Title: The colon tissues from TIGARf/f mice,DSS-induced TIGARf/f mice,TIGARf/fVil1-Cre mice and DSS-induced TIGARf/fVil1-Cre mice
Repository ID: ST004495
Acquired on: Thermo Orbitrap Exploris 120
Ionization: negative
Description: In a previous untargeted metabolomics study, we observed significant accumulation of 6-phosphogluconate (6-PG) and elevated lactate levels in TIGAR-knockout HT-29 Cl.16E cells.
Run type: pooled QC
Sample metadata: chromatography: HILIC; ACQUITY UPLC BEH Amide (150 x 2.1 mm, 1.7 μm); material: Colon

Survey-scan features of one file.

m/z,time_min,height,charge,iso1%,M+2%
436.1953,1.78,2.0e4,-,-,-
435.9469,1.79,3.6e4,-,-,-
433.3302,1.80,3.3e4,1,37,-
537.3200,1.81,3.8e4,-,-,-
485.3275,1.81,2.9e4,-,-,-
435.0551,1.81,2.5e4,1,29,-
455.3164,1.81,2.1e5,1,31,-
562.3165,1.81,2.5e4,-,-,-
580.2678,1.82,2.8e4,-,-,-
482.9814,1.82,2.7e4,-,-,-
561.3127,1.83,8.9e4,-,-,-
496.2158,1.83,4.5e4,-,-,-
414.2127,1.83,1.7e5,-,-,-
556.2681,1.85,7.3e4,1,31,-
475.2924,1.85,3.2e4,1,30,-
453.3009,1.86,5.4e4,-,-,-
736.5197,1.87,1.4e5,1,44,15
400.9771,1.88,2.0e4,-,-,-
457.3326,1.88,1.6e5,1,34,6
399.9798,1.89,3.8e4,-,-,-
480.9845,1.90,6.5e4,-,-,-
502.3254,1.90,3.3e4,-,-,-
398.9815,1.90,4.9e4,-,-,-
834.5073,1.90,2.0e4,-,-,-
605.3393,1.91,1.2e5,1,30,-
977.2144,1.91,2.1e4,1,56,-
409.1100,1.93,4.0e4,-,-,-
451.2832,1.93,3.6e4,1,26,-
484.9576,1.93,2.7e4,-,-,-
483.9594,1.94,2.8e4,-,-,-
481.9833,1.94,5.6e4,-,-,-
539.3357,1.95,3.9e4,-,-,-
534.2840,1.95,2.4e4,-,-,-
462.1151,1.96,3.5e4,1,23,-
632.3497,1.96,2.6e4,-,-,-
420.2750,1.96,7.5e4,-,-,-
612.3177,1.97,6.3e4,1,41,-
403.2700,1.97,2.3e4,-,-,-
427.9746,1.97,2.2e4,-,-,-
649.3653,1.97,1.3e5,1,31,8
